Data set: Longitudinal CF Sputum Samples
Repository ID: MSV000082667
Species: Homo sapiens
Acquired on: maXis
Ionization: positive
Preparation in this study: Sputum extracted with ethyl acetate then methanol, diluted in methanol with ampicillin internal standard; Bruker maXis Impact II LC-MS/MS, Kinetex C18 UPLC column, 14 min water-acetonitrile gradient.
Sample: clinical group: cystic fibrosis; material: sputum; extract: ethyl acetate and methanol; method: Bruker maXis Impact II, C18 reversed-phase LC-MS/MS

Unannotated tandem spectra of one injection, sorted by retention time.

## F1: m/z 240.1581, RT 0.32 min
[148.074,1000]
[121.062,788]
[103.053,484]
[130.063,463]
[133.051,432]
[91.053,422]
[120.078,333]
[93.067,183]
[131.046,163]
[118.063,133]
[134.055,117]
[131.066,108]
[107.046,107]
[147.062,99]
[106.064,99]
[105.054,98]
[149.079,90]
[77.038,87]
[120.056,78]
[146.060,65]
[108.047,63]
[117.054,61]

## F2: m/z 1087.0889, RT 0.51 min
[922.011,1000]
[923.013,229]
[166.085,164]
[924.004,34]
[167.090,26]

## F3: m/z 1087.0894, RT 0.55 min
[922.006,1000]
[923.014,189]
[166.086,103]
[924.028,28]

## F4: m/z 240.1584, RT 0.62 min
[148.074,1000]
[130.063,655]
[121.063,618]
[133.051,604]
[91.053,365]
[103.052,313]
[120.079,281]
[122.067,124]
[93.067,124]
[117.055,116]
[118.065,110]
[149.079,103]
[147.066,102]
[131.068,94]
[131.047,75]
[77.036,71]
[134.053,62]
[146.057,60]
[105.053,59]
[104.057,51]
[136.072,51]
[107.048,50]

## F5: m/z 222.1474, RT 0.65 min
[120.078,1000]
[103.052,479]
[121.062,144]
[130.063,138]
[91.051,127]
[132.046,98]
[84.079,90]
[133.048,63]
[148.076,56]
[97.073,55]
[92.059,54]

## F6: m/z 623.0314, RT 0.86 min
[623.030,1000]
[540.012,619]
[558.020,174]
[475.990,172]
[415.976,170]

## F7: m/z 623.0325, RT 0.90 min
[623.030,1000]
[540.008,618]
[477.983,268]
[475.988,214]
[558.009,138]

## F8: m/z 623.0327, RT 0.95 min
[540.005,1000]
[623.029,706]
[558.017,265]
[475.997,222]
[455.986,191]
[393.965,188]
[413.974,155]
[331.951,148]
[477.985,148]
[415.973,129]
[186.962,123]

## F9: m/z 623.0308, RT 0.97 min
[623.032,1000]
[540.007,764]
[475.993,411]
[477.986,330]
[541.012,316]
[393.970,277]
[558.009,262]
[120.079,188]
[413.979,170]
[333.955,154]

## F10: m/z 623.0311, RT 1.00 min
[623.030,1000]
[540.008,632]
[477.991,286]
[558.016,265]
[475.990,250]
[393.965,165]
[291.945,148]

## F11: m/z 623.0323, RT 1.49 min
[623.034,1000]
[540.005,765]
[558.020,416]
[477.979,401]
[393.973,285]
[455.983,260]
[413.976,194]
[478.994,166]
[395.964,148]
[541.004,144]
[269.935,140]
[457.987,123]
[415.967,119]
[145.020,108]
[197.130,106]
[292.922,105]
[333.980,104]
[248.987,99]
[306.114,95]
[152.055,94]
[191.958,93]
[206.964,90]

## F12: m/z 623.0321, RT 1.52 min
[540.005,1000]
[623.031,824]
[477.987,327]
[475.994,307]
[331.954,265]
[309.959,236]
[332.966,203]
[351.003,188]
[329.951,180]
[401.140,179]
[291.934,174]
[541.007,167]
[393.971,164]
[125.992,158]
[351.962,156]
[339.114,149]
[314.123,145]
[271.921,142]
[373.962,140]
[200.102,137]
[415.967,136]
[292.939,127]

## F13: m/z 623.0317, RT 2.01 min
[623.032,1000]
[540.003,935]
[477.986,334]
[558.017,317]
[393.968,266]
[413.972,117]
[477.034,111]
[300.850,107]
[289.936,104]
[417.727,103]
[559.001,102]
[162.004,96]
[233.158,96]
[541.008,94]
[455.983,93]
[459.907,93]
[286.924,92]
[494.014,88]
[351.955,85]
[498.049,85]
[416.951,82]
[249.995,81]

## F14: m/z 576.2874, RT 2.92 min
[576.287,1000]
[215.140,173]
[348.165,159]
[471.233,106]
[110.070,90]
[187.143,87]
[228.173,82]
[84.044,82]
[136.074,78]
[229.114,78]
[574.310,76]
[167.115,75]
[270.143,74]
[557.270,73]
[336.150,73]
[353.194,73]
[316.122,70]
[445.161,68]
[243.134,67]
[230.155,67]
[455.744,66]
[327.134,64]

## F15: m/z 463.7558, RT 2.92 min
[215.138,1000]
[129.100,203]
[202.082,171]
[201.122,169]
[216.141,161]
[120.076,145]
[461.262,144]
[110.070,134]
[315.173,119]
[243.133,115]
[223.105,99]
[349.147,95]
[233.055,93]
[333.692,93]
[150.057,91]
[229.124,91]
[136.074,86]
[217.081,84]
[181.063,83]
[350.218,83]
[102.059,81]
[217.120,81]

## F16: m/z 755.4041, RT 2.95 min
[230.112,1000]
[755.399,532]
[526.295,360]
[398.238,341]
[343.193,322]
[713.461,207]
[413.213,197]
[753.402,189]
[527.299,174]
[129.101,151]
[166.084,144]
[214.119,141]
[133.056,138]
[266.119,136]
[331.123,136]
[752.379,133]
[498.306,132]
[511.244,129]
[509.286,127]
[325.150,126]
[229.159,126]
[397.192,123]

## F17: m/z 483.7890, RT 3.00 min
[456.291,1000]
[483.791,789]
[129.101,332]
[439.271,218]
[136.074,211]
[201.125,202]
[187.107,199]
[230.149,185]
[457.298,178]
[175.118,154]
[482.260,152]
[282.143,141]
[383.190,139]
[243.129,138]
[229.117,130]
[212.140,129]
[132.097,121]
[227.098,121]
[120.081,115]
[359.250,108]
[355.115,107]
[357.165,104]

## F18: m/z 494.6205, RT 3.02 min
[456.291,1000]
[129.100,489]
[215.138,441]
[386.178,295]
[215.101,252]
[268.141,224]
[243.132,210]
[399.231,206]
[120.079,195]
[457.307,194]
[471.269,171]
[197.124,168]
[203.103,168]
[86.094,167]
[213.088,153]
[231.172,151]
[439.260,151]
[351.198,149]
[132.099,143]
[201.126,143]
[277.114,139]
[251.103,135]

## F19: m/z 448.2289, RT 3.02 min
[203.101,1000]
[120.078,379]
[201.124,345]
[86.095,344]
[173.126,331]
[219.129,313]
[129.102,250]
[216.096,216]
[136.075,204]
[231.171,190]
[229.116,187]
[217.090,162]
[287.171,161]
[202.086,161]
[166.087,153]
[297.160,152]
[369.175,152]
[197.138,145]
[244.127,138]
[240.135,136]
[243.139,136]
[298.136,134]

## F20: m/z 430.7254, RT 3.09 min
[201.122,1000]
[229.152,851]
[215.137,514]
[173.125,408]
[229.119,341]
[129.101,319]
[143.116,278]
[230.157,249]
[183.144,231]
[216.128,218]
[203.136,204]
[187.109,193]
[217.077,180]
[120.063,179]
[136.074,178]
[316.151,177]
[201.087,165]
[185.113,162]
[233.149,160]
[228.132,151]
[282.139,142]
[197.124,141]

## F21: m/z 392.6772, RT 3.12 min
[229.154,1000]
[116.071,647]
[127.084,558]
[212.101,555]
[120.079,443]
[215.135,409]
[110.072,316]
[166.083,289]
[129.100,286]
[195.074,271]
[279.136,256]
[175.088,252]
[201.120,248]
[243.139,247]
[136.073,233]
[292.095,225]
[288.200,196]
[130.066,194]
[183.082,193]
[233.127,188]
[183.110,185]
[193.101,178]

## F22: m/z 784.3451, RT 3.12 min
[669.283,1000]
[652.257,500]
[440.250,427]
[670.296,388]
[641.284,313]
[556.198,252]
[325.185,234]
[353.177,172]
[326.186,120]
[411.219,119]
[423.184,117]
[504.210,109]
[522.215,108]
[527.280,108]
[625.261,107]
[228.175,103]
[493.186,101]
[510.176,101]
[782.434,96]
[184.108,93]
[537.232,93]
[212.097,92]

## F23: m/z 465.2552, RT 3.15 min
[265.153,1000]
[120.081,805]
[202.080,635]
[174.089,573]
[349.150,568]
[263.140,567]
[215.137,493]
[201.125,430]
[187.102,385]
[136.077,382]
[86.092,353]
[331.139,344]
[216.143,338]
[264.137,336]
[361.184,332]
[354.169,321]
[344.162,310]
[159.111,279]
[243.133,275]
[332.163,273]
[186.121,264]
[185.055,244]

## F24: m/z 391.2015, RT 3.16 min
[229.153,1000]
[175.087,896]
[127.085,707]
[129.101,685]
[189.122,544]
[288.208,357]
[120.082,322]
[86.097,286]
[217.093,280]
[128.089,279]
[136.077,275]
[201.121,271]
[143.114,270]
[203.082,268]
[159.111,254]
[247.110,248]
[102.058,236]
[233.128,232]
[305.165,217]
[183.113,206]
[130.101,203]
[326.176,201]

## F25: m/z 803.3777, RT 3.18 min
[803.369,1000]
[686.307,747]
[415.254,581]
[559.295,427]
[668.288,372]
[472.273,297]
[785.364,214]
[560.304,197]
[242.112,195]
[687.294,190]
[555.203,180]
[658.303,179]
[573.215,158]
[442.236,151]
[431.189,149]
[185.089,144]
[767.357,135]
[468.173,131]
[300.193,129]
[389.138,127]
[669.296,125]
[311.133,124]

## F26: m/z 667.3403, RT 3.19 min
[230.112,1000]
[297.155,520]
[325.152,348]
[129.099,152]
[213.083,151]
[326.165,135]
[438.244,123]
[298.157,97]
[110.067,90]
[136.073,88]
[157.108,87]
[263.135,80]
[187.073,79]
[231.118,79]
[343.197,78]
[610.961,75]
[229.152,74]
[296.086,71]
[182.081,69]
[233.148,68]
[329.137,67]
[667.334,67]

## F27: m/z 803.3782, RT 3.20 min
[803.378,1000]
[668.283,680]
[686.300,462]
[415.257,457]
[559.306,311]
[555.201,291]
[424.225,243]
[687.294,182]
[640.303,170]
[573.214,165]
[669.297,156]
[785.369,149]
[658.292,145]
[472.262,143]
[204.084,125]
[329.139,121]
[801.457,112]
[641.291,104]
[801.423,103]
[371.116,101]
[786.394,100]
[226.118,95]

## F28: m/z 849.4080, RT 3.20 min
[849.408,1000]
[502.251,219]
[503.246,84]
[348.164,75]
[661.285,60]
[736.330,50]
[560.246,48]
[639.320,40]
[831.398,33]
[847.384,31]
[485.233,30]
[290.169,30]
[622.316,28]
[529.262,26]
[204.086,25]
[846.477,24]
[662.291,24]
[718.322,23]
[212.147,22]
[447.298,22]
[428.250,21]
[235.128,21]

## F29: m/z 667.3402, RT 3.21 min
[230.112,1000]
[297.151,393]
[325.151,317]
[229.150,113]
[129.101,107]
[213.088,106]
[343.192,99]
[326.154,89]
[231.115,83]
[438.231,77]
[263.151,63]
[667.333,59]
[410.233,58]
[215.136,58]
[233.092,56]
[136.072,55]
[370.226,53]
[360.192,53]
[660.354,51]
[664.368,51]
[102.051,49]
[660.442,46]

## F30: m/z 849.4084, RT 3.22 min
[849.408,1000]
[502.249,171]
[503.253,107]
[348.165,102]
[560.243,82]
[807.999,79]
[320.167,55]
[110.071,52]
[349.177,48]
[639.319,45]
[213.085,39]
[235.116,36]
[204.087,35]
[466.267,32]
[136.074,31]
[718.308,31]
[286.142,29]
[355.184,28]
[661.291,27]
[290.175,26]
[847.420,26]
[631.313,25]

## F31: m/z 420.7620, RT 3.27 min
[284.122,1000]
[199.180,727]
[120.077,668]
[155.080,651]
[397.209,514]
[86.095,499]
[136.075,393]
[110.071,382]
[187.144,348]
[143.116,309]
[307.674,301]
[166.084,260]
[129.100,232]
[308.179,232]
[171.111,214]
[372.139,213]
[102.053,207]
[221.124,206]
[150.056,205]
[84.042,189]
[285.122,189]
[301.160,189]

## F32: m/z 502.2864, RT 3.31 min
[171.113,1000]
[201.085,865]
[143.115,748]
[155.079,676]
[86.094,659]
[129.100,645]
[243.135,562]
[201.122,481]
[172.072,415]
[215.139,400]
[259.099,308]
[229.156,306]
[127.050,266]
[219.094,244]
[229.114,239]
[263.147,235]
[202.085,227]
[110.067,224]
[225.173,215]
[132.099,211]
[207.109,197]
[173.125,190]

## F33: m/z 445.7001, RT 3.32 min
[86.095,1000]
[120.078,984]
[215.101,953]
[201.123,941]
[129.101,929]
[136.074,901]
[201.085,729]
[187.106,622]
[215.139,607]
[159.091,580]
[229.116,576]
[245.183,545]
[231.168,531]
[243.134,518]
[110.069,511]
[173.094,473]
[269.160,454]
[287.167,436]
[324.144,420]
[132.100,383]
[182.079,353]
[155.115,348]

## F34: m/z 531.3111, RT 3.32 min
[215.136,1000]
[199.179,898]
[455.924,321]
[120.080,287]
[230.153,232]
[129.098,220]
[268.137,218]
[86.095,205]
[229.157,200]
[116.071,171]
[243.138,167]
[201.123,164]
[159.090,162]
[228.133,157]
[229.115,149]
[263.140,145]
[513.286,144]
[189.119,139]
[183.144,132]
[185.123,132]
[216.138,131]
[212.100,130]

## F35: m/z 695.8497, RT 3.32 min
[695.852,1000]
[244.091,467]
[693.318,367]
[351.203,359]
[357.174,347]
[358.174,335]
[596.315,296]
[514.259,293]
[550.246,259]
[583.300,239]
[340.153,234]
[515.274,224]
[203.115,220]
[567.278,218]
[252.135,213]
[578.284,199]
[674.341,199]
[155.081,194]
[687.878,191]
[694.303,188]
[561.794,187]
[229.122,183]

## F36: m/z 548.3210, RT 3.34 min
[199.180,1000]
[302.134,659]
[215.137,534]
[227.177,424]
[539.311,329]
[201.123,311]
[231.097,295]
[358.204,280]
[173.091,271]
[197.133,263]
[244.170,236]
[203.101,216]
[201.083,200]
[173.125,199]
[325.190,196]
[301.112,184]
[415.213,184]
[187.145,177]
[132.098,176]
[205.102,176]
[263.137,172]
[396.227,165]

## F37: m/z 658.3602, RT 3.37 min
[658.359,1000]
[279.133,775]
[386.727,335]
[519.297,270]
[656.344,251]
[435.253,174]
[229.152,165]
[544.281,148]
[280.136,136]
[508.766,122]
[372.729,113]
[274.089,106]
[470.768,104]
[481.289,103]
[195.109,95]
[435.752,94]
[471.275,93]
[520.305,93]
[299.169,89]
[215.138,88]
[267.110,87]
[387.227,85]

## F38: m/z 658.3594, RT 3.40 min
[658.353,1000]
[279.129,924]
[656.335,530]
[508.769,436]
[229.154,372]
[217.115,359]
[211.140,317]
[415.222,283]
[509.252,283]
[132.102,272]
[215.138,272]
[394.206,233]
[446.235,229]
[230.111,219]
[519.295,211]
[228.129,208]
[483.783,206]
[435.258,205]
[226.114,200]
[527.276,199]
[465.805,197]
[656.827,195]

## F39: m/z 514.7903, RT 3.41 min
[215.138,1000]
[243.134,642]
[229.150,431]
[286.174,405]
[357.177,382]
[201.121,250]
[512.325,229]
[450.246,225]
[385.223,216]
[187.105,215]
[187.143,214]
[110.073,210]
[189.076,174]
[314.204,172]
[190.083,170]
[203.102,167]
[185.124,156]
[84.079,155]
[143.118,155]
[230.158,152]
[286.143,151]
[400.650,147]

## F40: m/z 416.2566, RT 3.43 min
[383.275,1000]
[156.076,607]
[355.280,604]
[129.101,488]
[270.191,452]
[110.069,301]
[284.122,260]
[200.143,225]
[86.094,225]
[201.124,209]
[384.276,174]
[173.128,169]
[155.079,163]
[369.212,151]
[300.156,151]
[120.077,151]
[355.210,150]
[376.209,147]
[229.151,117]
[371.189,114]
[284.168,113]
[157.106,113]

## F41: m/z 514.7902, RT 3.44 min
[215.138,1000]
[243.133,443]
[460.248,278]
[86.096,247]
[263.140,180]
[514.789,170]
[136.076,165]
[201.121,163]
[229.155,155]
[357.176,151]
[272.157,143]
[187.139,122]
[512.319,117]
[428.240,111]
[228.137,102]
[214.117,99]
[229.118,96]
[216.142,94]
[244.091,93]
[286.135,90]
[285.127,87]
[385.207,87]

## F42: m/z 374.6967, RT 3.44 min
[229.153,1000]
[129.100,657]
[120.079,415]
[217.081,354]
[215.140,333]
[243.131,322]
[242.151,317]
[86.095,231]
[181.060,215]
[197.126,185]
[233.131,176]
[143.116,168]
[158.116,151]
[230.157,150]
[132.098,134]
[88.038,132]
[141.098,129]
[136.038,125]
[253.164,122]
[276.169,119]
[269.085,108]
[231.112,102]

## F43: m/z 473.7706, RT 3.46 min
[120.078,1000]
[245.184,735]
[231.098,725]
[215.139,639]
[231.060,495]
[456.315,478]
[229.117,391]
[243.132,390]
[203.101,382]
[136.077,361]
[229.150,293]
[201.122,281]
[86.096,279]
[177.100,227]
[132.101,225]
[200.136,222]
[344.148,201]
[285.156,187]
[159.089,185]
[143.119,180]
[183.150,171]
[242.149,167]

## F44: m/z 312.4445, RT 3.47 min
[156.074,1000]
[120.079,814]
[129.100,632]
[136.074,624]
[242.197,501]
[110.070,490]
[157.105,448]
[270.194,375]
[187.071,294]
[112.083,268]
[231.126,257]
[159.088,250]
[225.171,238]
[300.151,238]
[155.082,214]
[115.085,202]
[86.095,187]
[140.079,169]
[183.152,137]
[233.168,136]
[84.082,134]
[132.077,130]

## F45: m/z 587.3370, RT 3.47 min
[215.138,1000]
[357.171,945]
[186.122,658]
[201.122,503]
[214.117,502]
[229.153,454]
[136.074,448]
[239.109,448]
[243.131,386]
[101.066,363]
[86.093,358]
[244.093,351]
[129.098,330]
[165.053,311]
[340.161,284]
[229.114,283]
[182.080,276]
[183.109,275]
[358.177,264]
[243.163,262]
[187.142,252]
[197.127,252]

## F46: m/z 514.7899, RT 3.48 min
[215.138,1000]
[243.133,515]
[86.094,270]
[357.176,262]
[460.251,228]
[514.787,186]
[456.246,144]
[216.141,115]
[186.123,114]
[214.117,96]
[129.099,96]
[102.052,89]
[244.091,81]
[244.137,75]
[197.128,74]
[226.082,69]
[443.230,56]
[420.728,56]
[428.248,55]
[187.105,52]
[229.152,51]
[461.264,51]

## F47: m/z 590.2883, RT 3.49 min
[136.074,1000]
[239.104,900]
[229.152,586]
[439.229,569]
[182.081,546]
[421.216,386]
[215.136,332]
[344.185,311]
[457.730,291]
[102.053,287]
[350.133,266]
[293.114,265]
[193.099,261]
[459.210,256]
[499.749,248]
[229.116,247]
[440.225,242]
[265.117,240]
[217.081,227]
[240.105,221]
[201.125,220]
[322.152,218]

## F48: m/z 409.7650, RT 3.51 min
[398.286,1000]
[129.101,893]
[120.078,839]
[215.140,619]
[166.083,592]
[409.761,590]
[313.201,563]
[186.091,465]
[285.203,442]
[197.102,398]
[249.121,393]
[327.230,367]
[399.287,345]
[136.079,337]
[260.192,309]
[155.079,291]
[312.208,289]
[120.105,284]
[263.138,278]
[177.103,262]
[102.052,259]
[129.063,249]

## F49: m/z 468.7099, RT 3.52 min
[159.089,1000]
[170.059,695]
[240.133,379]
[86.094,373]
[129.099,360]
[260.196,277]
[460.194,271]
[190.068,242]
[132.078,223]
[285.086,201]
[130.062,196]
[136.073,187]
[197.127,185]
[215.139,177]
[84.078,176]
[104.052,173]
[157.130,171]
[185.126,151]
[120.078,142]
[229.150,140]
[231.056,140]
[460.699,139]

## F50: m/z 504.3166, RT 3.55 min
[263.139,1000]
[129.101,247]
[264.146,124]
[120.078,98]
[84.079,84]
[166.085,66]
[197.161,62]
[229.158,57]
[504.312,54]
[150.055,54]
[242.186,50]
[376.217,46]
[238.120,44]
[213.086,43]
[215.140,40]
[217.131,38]
[201.123,38]
[187.143,37]
[224.176,36]
[185.054,35]
[279.165,34]
[188.066,33]

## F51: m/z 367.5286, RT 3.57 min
[120.079,1000]
[355.279,561]
[173.126,375]
[129.099,292]
[270.191,280]
[86.093,273]
[242.200,262]
[207.114,254]
[166.083,251]
[155.083,247]
[102.051,221]
[318.695,218]
[157.109,217]
[235.116,211]
[225.168,166]
[170.057,158]
[284.120,143]
[254.155,120]
[147.076,119]
[197.126,119]
[199.179,110]
[365.260,104]

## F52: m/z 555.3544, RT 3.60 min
[555.354,1000]
[258.143,389]
[218.149,140]
[496.361,123]
[147.111,112]
[259.147,106]
[295.165,102]
[86.094,87]
[130.087,77]
[371.227,69]
[129.100,59]
[343.232,48]
[230.150,46]
[372.231,45]
[284.122,43]
[229.153,42]
[325.149,38]
[296.167,36]
[331.238,35]
[497.368,34]
[297.156,34]
[383.276,34]

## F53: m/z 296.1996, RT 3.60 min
[253.164,1000]
[120.079,808]
[287.216,692]
[263.135,392]
[268.175,385]
[254.168,375]
[86.095,346]
[199.176,334]
[242.195,323]
[157.107,301]
[115.085,287]
[270.189,284]
[290.719,238]
[247.186,219]
[285.200,208]
[123.114,194]
[207.143,193]
[208.144,184]
[185.101,183]
[251.151,164]
[225.166,162]
[102.035,160]

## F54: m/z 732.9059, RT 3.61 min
[732.904,1000]
[731.387,310]
[215.135,306]
[415.257,200]
[729.388,135]
[517.276,123]
[443.438,122]
[730.372,116]
[696.256,113]
[120.078,109]
[504.241,97]
[502.241,95]
[721.824,94]
[229.152,92]
[546.316,92]
[456.241,91]
[538.275,89]
[731.290,87]
[438.221,84]
[536.248,82]
[599.363,82]
[683.975,82]

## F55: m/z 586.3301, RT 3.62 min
[143.116,1000]
[231.169,983]
[171.110,846]
[586.324,627]
[118.085,596]
[129.100,510]
[86.095,495]
[215.136,479]
[229.155,354]
[284.193,336]
[503.605,327]
[229.117,289]
[232.170,285]
[359.225,276]
[577.324,270]
[398.239,261]
[399.226,258]
[227.174,239]
[527.282,238]
[357.173,233]
[197.127,231]
[244.094,228]

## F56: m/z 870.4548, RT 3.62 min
[628.328,1000]
[870.456,736]
[398.166,379]
[739.359,294]
[629.333,287]
[640.292,200]
[497.234,164]
[721.346,122]
[622.285,112]
[740.359,109]
[287.134,82]
[498.235,76]
[399.164,71]
[610.316,63]
[852.449,62]
[243.132,61]
[380.157,56]
[270.107,53]
[511.251,50]
[722.353,48]
[611.300,47]
[626.282,46]

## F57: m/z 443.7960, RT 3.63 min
[263.137,1000]
[443.792,634]
[229.152,478]
[215.139,352]
[347.257,264]
[129.100,197]
[157.133,190]
[86.093,158]
[199.180,158]
[383.278,156]
[268.177,151]
[136.074,148]
[312.728,141]
[120.080,134]
[197.129,128]
[230.165,127]
[243.132,126]
[347.756,122]
[299.233,117]
[361.262,115]
[303.729,113]
[400.298,106]

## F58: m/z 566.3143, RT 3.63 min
[136.074,1000]
[296.196,617]
[253.117,591]
[173.125,568]
[249.157,537]
[120.078,479]
[86.095,467]
[159.092,292]
[129.099,288]
[201.124,269]
[231.067,249]
[110.069,234]
[244.127,220]
[318.135,208]
[320.125,203]
[195.113,198]
[254.116,195]
[217.115,193]
[229.152,191]
[461.287,181]
[183.108,174]
[132.083,173]

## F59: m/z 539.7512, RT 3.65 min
[205.095,1000]
[188.070,948]
[243.134,843]
[215.140,755]
[229.154,632]
[136.074,574]
[120.081,572]
[295.163,538]
[277.159,458]
[183.148,437]
[159.092,392]
[189.071,340]
[249.159,318]
[279.167,310]
[86.095,304]
[406.199,236]
[244.135,212]
[235.123,209]
[201.120,205]
[263.141,197]
[211.142,196]
[166.083,185]

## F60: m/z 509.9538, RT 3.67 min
[129.101,1000]
[120.079,754]
[509.954,752]
[277.118,544]
[229.156,397]
[279.170,361]
[186.123,343]
[231.112,343]
[215.140,323]
[201.122,287]
[229.117,267]
[295.127,265]
[226.116,263]
[185.163,262]
[84.078,252]
[263.137,241]
[303.201,230]
[86.095,229]
[166.085,229]
[416.285,223]
[386.180,215]
[173.128,196]
